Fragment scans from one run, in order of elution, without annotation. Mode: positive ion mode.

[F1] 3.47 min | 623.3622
623.3624 = 36
439.2471 = 7
438.2441 = 26
316.1559 = 3
315.1533 = 16
314.1499 = 100
289.0957 = 2
237.0617 = 14
144.0810 = 3
85.0015 = 4

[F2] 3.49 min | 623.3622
623.3622 = 31
540.0043 = 3
439.2468 = 7
438.2437 = 24
316.1552 = 3
315.1531 = 17
314.1497 = 100
289.0955 = 2
238.0650 = 2
237.0613 = 16
144.0807 = 3
85.0014 = 5

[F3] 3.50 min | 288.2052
288.2049 = 9
258.0217 = 16
257.0265 = 7
256.0238 = 59
229.1284 = 5
214.9770 = 4
212.9792 = 14
196.9828 = 8
163.0919 = 2
145.0793 = 2
145.0446 = 2
144.0805 = 12
129.0503 = 3
127.0893 = 3
105.0444 = 2
86.0047 = 5
85.0013 = 100

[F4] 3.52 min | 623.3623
623.3622 = 19
540.0052 = 3
439.2477 = 3
438.2436 = 13
316.1551 = 3
315.1533 = 16
314.1497 = 100
237.0615 = 14
205.1056 = 2
144.0808 = 2
85.0015 = 3

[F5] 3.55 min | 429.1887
427.2289 = 5
427.1876 = 3
426.2814 = 4
411.1966 = 4
410.1905 = 11
392.1751 = 4
291.1839 = 7
281.1237 = 4
242.1067 = 4
232.1377 = 3
202.1268 = 4
200.1112 = 4
186.1301 = 5
173.0771 = 4
163.0915 = 8
158.0616 = 3
156.1174 = 4
149.0760 = 11
145.0804 = 4
137.0733 = 4
136.0174 = 3
135.0945 = 3
135.0583 = 4
126.0752 = 4
125.0731 = 52
125.0200 = 4
124.0163 = 100
123.0574 = 6
123.0321 = 10
121.0785 = 6
109.0400 = 3
107.0612 = 5
105.0440 = 3
95.0601 = 3
93.0435 = 4
81.0426 = 6

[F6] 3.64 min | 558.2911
558.2917 = 24
428.2497 = 4
427.2478 = 29
426.2449 = 100
409.2372 = 2
408.2331 = 6
305.1625 = 2
291.1844 = 8
273.1725 = 3
191.0893 = 2
163.0923 = 3
161.0757 = 3
149.0757 = 5
137.0419 = 2
136.0402 = 26
135.0950 = 2
123.0575 = 2
109.0401 = 4

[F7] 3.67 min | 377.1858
377.1859 = 100
375.1729 = 1
347.1772 = 1
207.0465 = 1
149.0754 = 1
145.0794 = 1
133.0779 = 1
133.0440 = 1
131.0630 = 1
121.0789 = 1
117.0458 = 1
109.0401 = 1
105.0452 = 1
103.0291 = 1
81.0433 = 1

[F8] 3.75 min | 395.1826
393.1803 = 51
377.2016 = 5
377.1701 = 8
376.2050 = 20
375.1706 = 8
363.1706 = 6
362.2273 = 3
361.1564 = 4
348.2072 = 7
343.1424 = 4
334.1895 = 4
332.1823 = 9
331.1792 = 14
330.2003 = 3
313.1317 = 3
304.1519 = 7
303.1465 = 30
285.1330 = 3
280.1391 = 3
249.1347 = 3
228.1833 = 3
213.0578 = 5
212.0639 = 9
211.0601 = 100
210.1321 = 7
209.0990 = 4
208.0850 = 6
207.0830 = 54
200.1839 = 10
192.0841 = 6
182.1721 = 3
169.0282 = 5
168.0826 = 3
158.0974 = 2
149.0743 = 3
131.0636 = 3

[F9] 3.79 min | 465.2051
465.2048 = 100
463.2383 = 12
462.2788 = 4
447.1942 = 11
446.2379 = 4
445.2273 = 14
419.2967 = 4
350.1962 = 6
349.1893 = 29
332.1813 = 14
331.1792 = 73
313.1673 = 13
305.1631 = 5
303.1465 = 9
287.1547 = 6
281.0873 = 15
277.1684 = 4
235.1170 = 6
223.1196 = 4
208.0861 = 12
207.0830 = 85
205.1032 = 7
165.1055 = 5
165.0712 = 4
163.0936 = 4
156.9908 = 47
149.0754 = 7
147.0942 = 6
147.0587 = 6
135.0966 = 4
125.0732 = 8
123.0574 = 5
121.0780 = 5
121.0153 = 5
119.0611 = 6
81.0432 = 4

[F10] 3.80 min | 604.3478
604.3480 = 49
422.2480 = 7
315.1530 = 17
314.1499 = 100
299.1570 = 3
298.1540 = 26
237.0616 = 17
144.0806 = 4
85.0014 = 6

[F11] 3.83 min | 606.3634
606.3635 = 74
604.3471 = 21
588.3515 = 2
423.2515 = 6
422.2490 = 23
365.1849 = 2
351.2066 = 2
347.1408 = 2
315.1521 = 6
314.1499 = 38
300.1599 = 2
299.1574 = 16
298.1540 = 100
239.0772 = 7
237.0617 = 7
219.1230 = 2
203.0894 = 4
175.0935 = 5
161.0763 = 2
155.0508 = 4
144.0806 = 5
109.0404 = 2
85.0017 = 10

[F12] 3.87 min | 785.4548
785.4540 = 83
783.4291 = 17
782.4273 = 26
720.4232 = 8
457.2163 = 4
455.2177 = 5
455.1768 = 9
429.1900 = 9
305.1631 = 8
293.1967 = 8
292.1877 = 22
291.1841 = 100
287.1514 = 5
274.1768 = 7
273.1719 = 18
263.1887 = 5
259.0850 = 10
255.1614 = 6
203.1255 = 5
175.0913 = 5
167.0870 = 10
165.1082 = 4
163.0915 = 8
161.0769 = 6
149.0748 = 9
144.0349 = 5
143.0312 = 76
133.0096 = 5
127.0520 = 14
126.0767 = 8
125.0732 = 80
123.0567 = 5
121.0779 = 7
114.9974 = 8
109.0403 = 21
81.0418 = 4

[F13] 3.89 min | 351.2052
351.2053 = 100
349.1905 = 2
333.1941 = 5
301.1333 = 6
293.1628 = 9
292.1515 = 3
291.1478 = 17
275.1526 = 4
273.1362 = 6
263.1521 = 4
259.0728 = 4
245.1378 = 3
241.0601 = 4
208.0862 = 7
207.0824 = 76
205.1044 = 2
193.1050 = 13
191.0890 = 5
167.0850 = 3
163.0918 = 11
161.0400 = 3
149.0752 = 2
145.0800 = 5
145.0435 = 3
139.0169 = 2
135.0946 = 3
131.0629 = 3
125.0006 = 8
123.0206 = 4
121.0420 = 3
117.0461 = 3
109.0036 = 5
105.0449 = 2
99.0185 = 6
91.0281 = 2
81.0061 = 8

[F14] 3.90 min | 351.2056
351.2055 = 100
333.1933 = 5
291.1474 = 5
289.1689 = 3
263.1513 = 4
259.0727 = 3
249.0993 = 3
241.0613 = 4
223.0495 = 3
208.0865 = 8
207.0825 = 73
203.0901 = 3
193.1058 = 7
185.0781 = 3
163.0924 = 6
161.0758 = 3
157.0795 = 3
147.0950 = 3
147.0598 = 4
145.0799 = 4
145.0432 = 3
143.0645 = 4
135.0579 = 3
133.0423 = 3
131.0629 = 4
129.0464 = 3
124.9997 = 3
123.0207 = 5
121.0418 = 4
121.0049 = 3
117.0466 = 3
111.0196 = 14
107.0238 = 3
105.0448 = 3
95.0242 = 3
81.0059 = 3

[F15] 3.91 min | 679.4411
353.2138 = 3
352.2090 = 20
351.2056 = 100
207.0828 = 12

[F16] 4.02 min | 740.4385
740.4391 = 71
738.4206 = 9
399.2472 = 13
391.2019 = 9
391.1674 = 13
377.1748 = 56
305.1649 = 11
292.1875 = 15
291.1841 = 77
273.1721 = 15
233.1386 = 24
232.0568 = 11
231.0536 = 100
209.1016 = 9
207.1210 = 24
205.1423 = 15
203.0566 = 17
191.1256 = 60
191.0891 = 12
185.0453 = 18
179.1254 = 14
163.0917 = 16
163.0558 = 11
149.0750 = 56
147.0954 = 10
145.0794 = 11
143.0313 = 12
137.0745 = 25
135.0948 = 11
125.0731 = 21
123.0566 = 14
121.0784 = 12
109.0407 = 18
107.0242 = 11
99.0552 = 15
97.0387 = 14

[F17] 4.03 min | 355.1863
339.2086 = 7
305.1635 = 11
193.1045 = 8
175.0928 = 25
174.0478 = 8
173.0441 = 100
165.1083 = 8
163.0926 = 20
161.0767 = 12
157.0817 = 15
149.0750 = 25
147.0960 = 28
147.0595 = 7
145.0808 = 12
133.0788 = 16
133.0429 = 11
131.0629 = 13
129.0474 = 10
123.0576 = 11
121.0778 = 11
121.0414 = 9
119.0621 = 12
117.0462 = 8
110.0481 = 27
109.0406 = 29
107.0617 = 9
107.0244 = 22
105.0449 = 14
95.0594 = 7
95.0229 = 14
93.0434 = 11
91.0279 = 13
82.0132 = 8
81.0419 = 24
81.0060 = 17
79.0264 = 10

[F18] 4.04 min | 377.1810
377.1823 = 100
375.1726 = 3
362.1419 = 1
361.1875 = 2
360.1806 = 1
359.1739 = 6
358.1573 = 1
345.1553 = 2
343.1405 = 1
331.1455 = 1
328.1497 = 3
327.1472 = 15
314.1743 = 1
313.1658 = 1
286.1389 = 1
285.1342 = 4
273.1325 = 1
272.1256 = 1
271.1163 = 2
265.1293 = 1
263.1504 = 1
255.1586 = 1
250.1276 = 1
245.1027 = 1
232.0917 = 1
199.0952 = 2
192.0916 = 1
185.0759 = 2
179.0491 = 1
173.0750 = 2
164.0947 = 1
159.0603 = 1
153.0130 = 1
117.0065 = 2
105.0445 = 1
91.0283 = 1

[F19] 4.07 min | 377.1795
377.1798 = 100
375.1714 = 7
362.1446 = 2
361.1851 = 1
360.1771 = 1
359.1753 = 7
358.1586 = 2
345.1500 = 2
343.1429 = 1
328.1512 = 3
327.1465 = 16
314.1742 = 1
313.1691 = 1
289.0930 = 1
286.1357 = 2
285.1341 = 8
273.1327 = 1
272.1228 = 2
271.1170 = 4
263.1489 = 1
255.1555 = 1
245.1007 = 2
232.0909 = 2
199.0912 = 3
186.0835 = 1
185.0763 = 3
182.0998 = 1
179.0500 = 1
173.0751 = 2
163.0917 = 1
157.0430 = 1
153.0147 = 3
149.0739 = 1
117.0081 = 2
107.0594 = 1
105.0458 = 1

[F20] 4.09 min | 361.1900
361.1906 = 100
359.1738 = 6
349.1266 = 2
303.1482 = 2
270.1711 = 3
234.0980 = 3
209.1366 = 3
207.0831 = 3
193.1028 = 3
190.1048 = 2
185.0777 = 3
175.0936 = 4
175.0543 = 2
174.0721 = 3
165.1106 = 3
163.0933 = 3
160.0938 = 5
157.0820 = 4
149.0742 = 6
147.0951 = 5
145.0785 = 4
143.0648 = 2
132.0576 = 3
131.0625 = 5
129.0483 = 3
120.0551 = 2
119.0620 = 4
117.0455 = 3
109.0753 = 2
107.0612 = 3
105.0454 = 4
95.0615 = 3
93.0436 = 2
91.0289 = 3
81.0422 = 3
79.0276 = 3

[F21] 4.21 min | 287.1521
242.2339 = 24
223.1175 = 12
219.0872 = 8
205.1055 = 7
191.0888 = 13
173.0787 = 25
164.0961 = 18
163.0925 = 73
161.0765 = 20
160.0687 = 8
159.0604 = 21
157.0815 = 8
155.0643 = 10
147.0591 = 11
145.0807 = 35
145.0438 = 33
143.0641 = 13
141.0484 = 8
140.0208 = 10
139.0173 = 100
135.0946 = 24
135.0564 = 8
131.0621 = 19
129.0472 = 15
128.0394 = 8
121.0765 = 9
121.0409 = 10
119.0622 = 11
117.0463 = 43
115.0303 = 8
111.0197 = 15
107.0609 = 8
107.0238 = 15
105.0456 = 16
93.0432 = 11
91.0278 = 17

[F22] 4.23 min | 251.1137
191.0871 = 3
175.0604 = 2
173.0769 = 7
164.0935 = 2
163.0930 = 18
150.0724 = 3
149.0750 = 2
145.0798 = 19
143.0656 = 3
140.0200 = 7
139.0168 = 100
135.0946 = 13
135.0596 = 4
131.0627 = 5
130.0515 = 4
124.9999 = 3
123.0201 = 5
121.0417 = 6
121.0062 = 4
119.0631 = 5
118.0494 = 3
117.0453 = 9
112.0255 = 4
111.0198 = 45
109.0037 = 7
107.0611 = 5
107.0243 = 8
105.0457 = 12
103.0304 = 3
95.0234 = 5
93.0437 = 10
91.0290 = 6
83.0212 = 4
81.0450 = 4
79.0271 = 4
78.9894 = 11

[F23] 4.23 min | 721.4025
721.4025 = 15
413.1942 = 4
409.1986 = 3
395.1829 = 3
378.1876 = 3
377.1860 = 14
323.1593 = 7
292.1875 = 18
291.1840 = 100
274.1750 = 4
273.1731 = 17
263.1874 = 3
255.1617 = 4
245.1754 = 4
231.0542 = 13
209.1012 = 4
203.1265 = 5
203.0569 = 3
191.0895 = 3
185.1143 = 3
185.0458 = 3
175.0935 = 4
173.0769 = 4
163.0922 = 7
161.0762 = 4
149.0750 = 13
147.0955 = 3
145.0806 = 5
135.0944 = 3
127.0523 = 3
125.0728 = 5
123.0571 = 5
121.0777 = 4
109.0406 = 11
99.0551 = 3
81.0421 = 3

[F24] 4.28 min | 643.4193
335.2035 = 3
334.1978 = 20
333.1944 = 100
332.1817 = 2
331.1781 = 10
330.1660 = 4
329.1627 = 5

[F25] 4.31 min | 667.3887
665.3373 = 46
632.3692 = 41
631.3671 = 100
613.3601 = 29
551.2743 = 46
449.2314 = 45
363.1696 = 99
361.1913 = 84
359.1751 = 36
351.2095 = 19
348.1714 = 69
347.1742 = 46
345.1593 = 23
343.1441 = 22
339.1554 = 20
333.1961 = 30
331.1794 = 58
329.1634 = 42
323.1651 = 20
305.1621 = 29
303.1476 = 24
293.1977 = 30
292.1889 = 19
291.1842 = 80
289.1688 = 34
287.1535 = 20
273.1746 = 26
221.1022 = 22
209.1012 = 32
173.0776 = 27
163.0922 = 34
149.0751 = 32
145.0793 = 29
125.0735 = 29
123.0581 = 21
121.0774 = 20

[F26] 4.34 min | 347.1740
347.1736 = 100
345.1605 = 11
333.1586 = 10
330.1943 = 27
318.1995 = 8
257.0884 = 9
243.0760 = 9
221.0657 = 9
200.0938 = 8
187.0902 = 9
175.0933 = 9
174.0708 = 13
173.0772 = 10
172.1150 = 11
161.0736 = 8
159.0596 = 11
157.0778 = 12
154.1012 = 12
149.0744 = 8
147.0952 = 23
147.0239 = 11
143.0628 = 13
133.0790 = 14
131.0647 = 12
129.0479 = 8
124.0536 = 14
121.0406 = 14
119.0623 = 14
117.0470 = 12
107.0589 = 14
105.0435 = 9
97.0345 = 9
95.0615 = 9
91.0293 = 15
81.0429 = 16
79.0281 = 13

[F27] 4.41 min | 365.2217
365.2219 = 100
222.1025 = 10
221.0992 = 96
149.0745 = 2
145.0794 = 2
107.0232 = 2
81.0055 = 2

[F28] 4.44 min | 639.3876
336.2147 = 5
335.2096 = 49
335.1621 = 6
334.1980 = 2
334.1561 = 12
333.1923 = 12
332.1827 = 20
331.1786 = 100
329.1633 = 5
328.1520 = 2
327.1484 = 3
303.1485 = 3
295.2148 = 2
287.1520 = 2
163.0912 = 2

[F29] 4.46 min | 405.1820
405.1824 = 100
403.2310 = 4
403.1967 = 5
388.0900 = 4
373.1549 = 8
371.2063 = 3
345.0736 = 4
341.2057 = 5
317.1232 = 7
207.0869 = 5
197.0784 = 3
187.0906 = 4
177.1077 = 7
177.0700 = 9
175.0938 = 4
173.0771 = 4
159.0953 = 4
159.0603 = 4
149.0762 = 6
145.0783 = 4
145.0423 = 3
137.0739 = 6
135.0940 = 4
135.0581 = 3
133.0788 = 3
131.0641 = 4
123.0581 = 7
121.0788 = 5
107.0616 = 6
107.0253 = 5
105.0472 = 3
99.0179 = 4
93.0419 = 3
91.0274 = 6
81.0427 = 4
79.0269 = 6

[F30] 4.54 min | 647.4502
633.3712 = 3
632.3715 = 11
631.3668 = 39
613.3577 = 8
450.2351 = 5
449.2306 = 26
338.2287 = 19
337.2250 = 100
336.2132 = 44
335.2099 = 91
333.1888 = 6
332.1819 = 25
331.1783 = 64
323.1591 = 6
305.1608 = 4
292.1884 = 6
291.1837 = 26
289.1669 = 5
273.1719 = 8
209.1007 = 6
207.0823 = 5
203.1257 = 4
191.0892 = 5
175.0923 = 3
173.0768 = 8
163.0921 = 11
161.0762 = 5
149.0752 = 10
147.0953 = 3
145.0798 = 5
135.0950 = 4
125.0732 = 3
123.0577 = 4
121.0776 = 5
109.0405 = 5
107.0244 = 5

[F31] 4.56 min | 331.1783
331.1787 = 94
259.0729 = 4
241.0616 = 4
223.0473 = 2
208.0858 = 9
207.0826 = 100

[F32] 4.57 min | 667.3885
665.3433 = 3
631.3657 = 5
613.3492 = 3
487.2486 = 4
449.2301 = 4
371.2043 = 7
369.1867 = 6
363.2066 = 16
362.1938 = 15
361.1905 = 100
360.1794 = 5
359.1758 = 22
357.1950 = 7
357.1612 = 5
356.2139 = 6
348.6879 = 3
348.1862 = 5
332.1813 = 3
331.1787 = 19
329.1629 = 5
307.1782 = 4
293.2007 = 4
292.1877 = 6
291.1844 = 20
289.1681 = 7
273.1724 = 5
259.0726 = 4
241.0608 = 3
209.1014 = 3
191.0884 = 4
173.0782 = 4
163.0912 = 6
161.0763 = 3
149.0754 = 8
145.0795 = 3
125.0731 = 18

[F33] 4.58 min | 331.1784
331.1782 = 90
329.1615 = 2
285.0886 = 3
277.2039 = 3
275.1511 = 3
273.0898 = 3
259.0721 = 4
255.0769 = 3
247.0741 = 2
241.0600 = 4
223.0478 = 3
208.0856 = 10
207.0824 = 100
163.0908 = 3
149.1124 = 4
147.0957 = 3
147.0601 = 2
139.0905 = 4
137.0756 = 3
135.0946 = 3
133.0783 = 5
131.0624 = 3
125.0730 = 6
121.0785 = 6
119.0627 = 5
117.0469 = 3
109.0767 = 3
107.0603 = 6
105.0452 = 4
95.0592 = 8
93.0437 = 5
91.0278 = 3
83.0227 = 2
81.0427 = 7
79.0258 = 3
69.0420 = 2

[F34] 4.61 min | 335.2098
335.2097 = 100
185.0789 = 8
176.1251 = 45
173.0762 = 9
169.0819 = 9
167.0646 = 9
165.0495 = 10
159.0598 = 12
157.0448 = 14
155.0643 = 20
154.0557 = 7
149.0749 = 42
147.0595 = 10
145.0799 = 12
145.0428 = 13
143.0629 = 12
141.0486 = 15
133.0785 = 9
133.0424 = 9
131.0634 = 29
129.0473 = 21
128.0394 = 12
121.0782 = 21
121.0408 = 11
120.0583 = 10
119.0622 = 18
117.0462 = 18
107.0611 = 19
107.0241 = 11
105.0452 = 23
97.0024 = 10
95.0596 = 8
93.0430 = 12
91.0281 = 26
81.0425 = 11
79.0266 = 10

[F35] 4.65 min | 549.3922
549.3922 = 100
531.3810 = 11
513.3696 = 5
407.2876 = 5
393.2715 = 6
377.2408 = 5
367.2544 = 10
366.2459 = 5
365.2395 = 7
351.2232 = 8
337.2068 = 8
325.2063 = 8
311.1904 = 6
265.1822 = 6
251.1653 = 7
249.1501 = 5
237.1489 = 8
235.1339 = 6
223.1330 = 10
221.1170 = 7
211.1319 = 7
209.1161 = 14
207.1008 = 6
197.1155 = 9
195.0997 = 11
185.1145 = 5
183.0986 = 9
181.0829 = 8
171.0979 = 8
169.0817 = 8
167.0661 = 6
159.0968 = 6
157.0811 = 6
155.0652 = 6
145.0798 = 6
133.0788 = 6

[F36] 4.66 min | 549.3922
549.3917 = 100
531.3815 = 11
407.2877 = 7
393.2715 = 6
377.2409 = 6
367.2552 = 10
365.2386 = 7
351.2228 = 10
337.2068 = 9
325.2066 = 10
311.1902 = 7
265.1819 = 6
251.1660 = 8
237.1489 = 9
235.1338 = 8
223.1326 = 12
221.1171 = 9
211.1317 = 7
209.1161 = 15
207.1005 = 7
197.1148 = 10
195.0997 = 13
185.1147 = 7
183.0984 = 11
181.0829 = 10
171.0976 = 10
169.0820 = 9
167.0664 = 7
159.0963 = 7
157.0811 = 8
155.0650 = 7
145.0802 = 7
143.0639 = 6
133.0790 = 6
119.0622 = 6
95.0597 = 6

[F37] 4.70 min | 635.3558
635.3552 = 35
633.3413 = 15
399.2459 = 12
376.2466 = 9
375.2452 = 36
357.2326 = 18
345.1942 = 37
345.1628 = 8
343.1433 = 19
333.1957 = 10
331.1765 = 18
330.1681 = 17
329.1623 = 100
293.1976 = 14
291.1855 = 18
287.1511 = 8
235.1194 = 10
223.1526 = 19
210.1403 = 8
209.1361 = 25
209.1016 = 14
207.1215 = 8
195.0820 = 8
193.1048 = 8
191.0887 = 10
187.0936 = 9
184.0575 = 7
173.0766 = 20
165.1080 = 41
163.0915 = 16
151.0910 = 13
149.0754 = 10
145.0812 = 10
137.0730 = 11
135.0957 = 8
125.0724 = 18

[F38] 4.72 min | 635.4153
417.2579 = 10
399.2465 = 16
381.2357 = 12
376.2494 = 13
375.2452 = 52
358.2367 = 9
357.2343 = 37
346.1629 = 13
345.1583 = 65
291.1844 = 14
251.1520 = 11
235.1181 = 20
233.1383 = 11
223.1540 = 46
211.1169 = 19
209.1374 = 56
209.1014 = 22
207.1217 = 19
193.1048 = 13
191.1251 = 11
191.0888 = 17
187.0944 = 12
181.1043 = 9
173.0772 = 24
166.1112 = 12
165.1079 = 100
165.0712 = 14
163.0920 = 20
151.0907 = 24
149.1108 = 13
149.0749 = 13
145.0799 = 12
137.0742 = 15
125.0728 = 35
121.0777 = 12
109.0401 = 15

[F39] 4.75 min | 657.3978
657.3983 = 36
655.3669 = 34
654.3537 = 29
640.4206 = 14
474.3148 = 10
473.2823 = 12
459.2894 = 17
458.2859 = 57
456.2693 = 6
441.2778 = 10
440.2755 = 29
430.2902 = 10
365.1550 = 24
353.1619 = 9
351.1987 = 8
350.1938 = 5
349.2234 = 9
349.1902 = 19
348.2110 = 6
348.1542 = 7
347.2096 = 19
347.1490 = 47
346.1979 = 10
345.1938 = 12
339.1761 = 10
332.1820 = 22
331.1786 = 100
322.1666 = 6
321.1647 = 28
303.1519 = 16
291.1823 = 12
289.1681 = 5
273.1717 = 7
263.1877 = 10
250.1666 = 5
245.1765 = 9

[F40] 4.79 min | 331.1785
331.1779 = 92
329.1621 = 100
314.1399 = 2
313.1376 = 9
195.0816 = 18
187.1355 = 2
171.0995 = 2
146.9768 = 3
131.0632 = 4
121.0412 = 2
109.0759 = 3
107.0602 = 2
105.0454 = 4
91.0288 = 2
79.0261 = 3

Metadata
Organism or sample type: Cantharellus subalbidus
MS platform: impact HD
Extract: methanol
Material: mushroom fruiting body tissue
Setting: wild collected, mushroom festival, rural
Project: Mount Pisgah Mushrooms 2019 Samples
Tags: Mushrooms, Mount Pisgah
